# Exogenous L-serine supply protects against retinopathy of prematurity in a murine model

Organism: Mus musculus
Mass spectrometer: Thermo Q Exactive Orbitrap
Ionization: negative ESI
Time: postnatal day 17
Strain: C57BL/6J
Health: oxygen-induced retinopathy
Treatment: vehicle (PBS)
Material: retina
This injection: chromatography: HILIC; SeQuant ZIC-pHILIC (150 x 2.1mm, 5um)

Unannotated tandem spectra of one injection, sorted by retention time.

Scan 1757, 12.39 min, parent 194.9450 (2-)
LARGE: m/z 78.9578; 96.9683
MEDIUM: m/z 114.9350; 176.9351; 214.9349
SMALL: m/z 60.5343; 62.1455; 62.1490; 62.3190; 67.7921; 69.8804; 71.7791; 78.3733; 84.5883; 88.4321; 88.4733; 100.6656; 134.0202; 150.3873; 158.9246; 191.2189

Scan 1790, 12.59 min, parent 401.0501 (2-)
LARGE: m/z 96.9588; 210.9758
MEDIUM: m/z 59.9551; 61.1208; 61.3819; 61.9147; 62.1464; 62.3190; 63.1386; 63.2769; 63.8323; 69.8317; 69.9059; 78.3704; 79.5602; 79.9562; 84.5882; 106.2862; 112.5565; 115.5601; 128.6188; 134.0179; 157.2911; 240.4563; 245.0614; 285.0729; 303.0815; 319.8073

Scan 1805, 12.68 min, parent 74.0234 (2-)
LARGE: m/z 74.0235
MEDIUM: m/z 78.3720
SMALL: m/z 50.4849; 51.2095; 57.4823; 61.2510; 62.4548; 62.6596; 62.7235; 62.7269; 68.2611; 68.4238; 69.9061; 78.3410; 81.6353; 84.5896; 88.4746; 91.1126

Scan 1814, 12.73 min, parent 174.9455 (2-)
LARGE: m/z 78.9577
MEDIUM: m/z 174.9459
SMALL: m/z 156.9254

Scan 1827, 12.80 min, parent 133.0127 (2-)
LARGE: m/z 71.0125; 115.0024; 133.0128
MEDIUM: m/z 60.2723; 60.7276; 61.3839; 62.0264; 62.1451; 62.1824; 62.7187; 62.9996; 63.6940; 66.7294; 72.9916; 78.3732; 80.5471; 82.6783; 84.5886; 88.4774

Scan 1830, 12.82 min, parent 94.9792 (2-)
LARGE: m/z 76.9687; 94.9792
SMALL: m/z 62.1465; 62.4545; 62.7267; 63.5536; 67.3339; 78.3711; 82.5693; 84.5890; 88.4753

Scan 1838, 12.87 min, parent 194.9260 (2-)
LARGE: m/z 96.9587
MEDIUM: m/z 214.2868
SMALL: m/z 61.3825; 62.1446; 68.5639; 78.3741; 79.9559; 84.5886; 114.9350; 115.5576; 177.9016; 214.2620

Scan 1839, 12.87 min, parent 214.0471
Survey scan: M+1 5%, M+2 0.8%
LARGE: m/z 78.9577; 140.0105; 214.0474
MEDIUM: m/z 152.9946
SMALL: m/z 69.9063

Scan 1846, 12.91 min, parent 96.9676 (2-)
LARGE: m/z 78.9578; 79.9560

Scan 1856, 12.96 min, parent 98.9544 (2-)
LARGE: m/z 98.9547
MEDIUM: m/z 81.9518
SMALL: m/z 55.7561; 60.2096; 60.7278; 60.8568; 60.8597; 61.2520; 61.6476; 62.0264; 62.1475; 62.7163; 66.4314; 80.1629; 83.4002; 83.6648; 84.5865; 84.5920; 93.9299; 95.9613; 119.1887

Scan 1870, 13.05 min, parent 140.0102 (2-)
LARGE: m/z 78.9578
SMALL: m/z 54.3807; 56.7721; 58.3312; 60.4686; 60.7294; 61.5134; 61.6474; 62.1463; 62.1496; 62.2517; 62.7408; 62.9977; 63.5555; 69.9070; 83.3998; 83.8192; 84.5880; 84.5929; 88.4740; 100.6656; 105.7412; 157.2898

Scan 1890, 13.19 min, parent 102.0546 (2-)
LARGE: m/z 78.3706; 102.0547
MEDIUM: m/z 50.1506; 56.1374; 56.1636; 59.3857; 59.9541; 60.8580; 61.1205; 62.1495; 62.3174; 62.7408; 63.2764; 63.5534; 64.5407; 64.8249; 69.8797; 69.9053; 82.5692; 84.5897; 115.5602

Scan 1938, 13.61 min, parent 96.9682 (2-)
LARGE: m/z 78.9577
MEDIUM: m/z 96.9681
SMALL: m/z 79.9561

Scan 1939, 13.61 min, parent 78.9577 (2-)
LARGE: m/z 78.9577
SMALL: m/z 57.6030; 59.1958; 59.8282; 60.7280; 61.3827; 61.5822; 61.6487; 61.9158; 62.1480; 66.1349; 69.9070; 72.4726; 81.7462; 84.5928; 87.0739; 88.4756; 96.9760

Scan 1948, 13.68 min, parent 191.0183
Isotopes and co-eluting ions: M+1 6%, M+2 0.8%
LARGE: m/z 87.0074; 111.0074
MEDIUM: m/z 57.0333; 85.0282; 129.0178; 191.0185
SMALL: m/z 173.0075

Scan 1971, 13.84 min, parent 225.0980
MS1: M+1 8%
LARGE: m/z 110.0710; 154.0608; 225.0983
MEDIUM: m/z 58.0285; 80.0365; 81.0445; 88.0390; 93.0443; 163.0980; 181.1088; 213.9372
SMALL: m/z 58.0857; 59.9556; 67.0290; 127.0497; 134.0233; 137.0341; 161.0820; 207.0859

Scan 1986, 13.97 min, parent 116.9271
LARGE: m/z 99.9244; 116.9271
SMALL: m/z 59.3430; 59.4480; 60.8568; 62.7264; 63.5524; 64.6827; 66.2818; 67.8659; 73.0281; 75.1109; 78.3448; 78.3765; 84.5914; 86.1884

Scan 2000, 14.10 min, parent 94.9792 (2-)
LARGE: m/z 76.9687; 94.9792
SMALL: m/z 78.3733

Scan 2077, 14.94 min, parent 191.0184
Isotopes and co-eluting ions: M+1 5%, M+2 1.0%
LARGE: m/z 87.0074; 111.0075; 191.0185
MEDIUM: m/z 57.0332; 85.0283; 129.0176
SMALL: m/z 63.0013; 69.0052; 134.0256; 173.0075

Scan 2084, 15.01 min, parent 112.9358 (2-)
LARGE: m/z 79.9560; 112.9359
MEDIUM: m/z 65.1134; 68.4083; 78.3732; 84.5978
SMALL: m/z 50.8195; 52.9255; 60.2107; 62.1531; 62.2495; 63.6926; 67.9451

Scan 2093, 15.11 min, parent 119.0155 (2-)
LARGE: m/z 76.9687; 94.9792; 119.0156
MEDIUM: m/z 53.8340; 56.9291; 60.4695; 60.9737; 60.9887; 61.7815; 61.9157; 65.5476; 68.8766; 69.9035; 76.3154; 78.3699; 84.5975; 87.2975; 88.4727; 94.5596; 111.9821; 115.5578

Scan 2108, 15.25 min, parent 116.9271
LARGE: m/z 99.9244; 116.9271
SMALL: m/z 59.0722; 60.0824; 69.9926; 76.8979

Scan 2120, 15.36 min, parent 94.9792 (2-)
LARGE: m/z 76.9687; 94.9793

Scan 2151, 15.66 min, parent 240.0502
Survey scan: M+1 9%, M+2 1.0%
LARGE: m/z 110.0234
MEDIUM: m/z 128.0340
SMALL: m/z 111.0075; 211.9615; 240.0505

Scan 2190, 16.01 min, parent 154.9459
LARGE: m/z 154.9460
SMALL: m/z 60.9880; 69.9075; 76.9689; 134.0293

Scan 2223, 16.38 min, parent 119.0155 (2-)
LARGE: m/z 76.9687; 94.9793; 119.0157
MEDIUM: m/z 51.8306; 57.0070; 60.7280; 60.9738; 61.7150; 62.0319; 62.1563; 62.3184; 63.6927; 64.2561; 69.9076; 78.3774; 84.5989; 88.4767; 100.6691; 134.0243

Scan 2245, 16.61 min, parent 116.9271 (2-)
LARGE: m/z 99.9245; 116.9270
MEDIUM: m/z 62.1851; 69.9069
SMALL: m/z 60.7283; 62.3184; 63.4147; 63.6926; 65.3300; 78.3713; 84.5974; 88.4765; 100.6638; 105.9526

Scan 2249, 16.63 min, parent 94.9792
LARGE: m/z 76.9687; 94.9793

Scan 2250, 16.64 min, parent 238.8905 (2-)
LARGE: m/z 78.9577; 158.9241; 238.8909
SMALL: m/z 78.3742; 88.4762; 213.5490; 220.8807

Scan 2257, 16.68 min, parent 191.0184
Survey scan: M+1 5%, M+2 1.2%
LARGE: m/z 85.0283; 87.0074; 111.0074; 191.0185
MEDIUM: m/z 57.0333; 129.0185
SMALL: m/z 50.9849; 69.8812; 69.9053; 76.9009; 82.9810; 115.9933; 173.0084; 188.8741
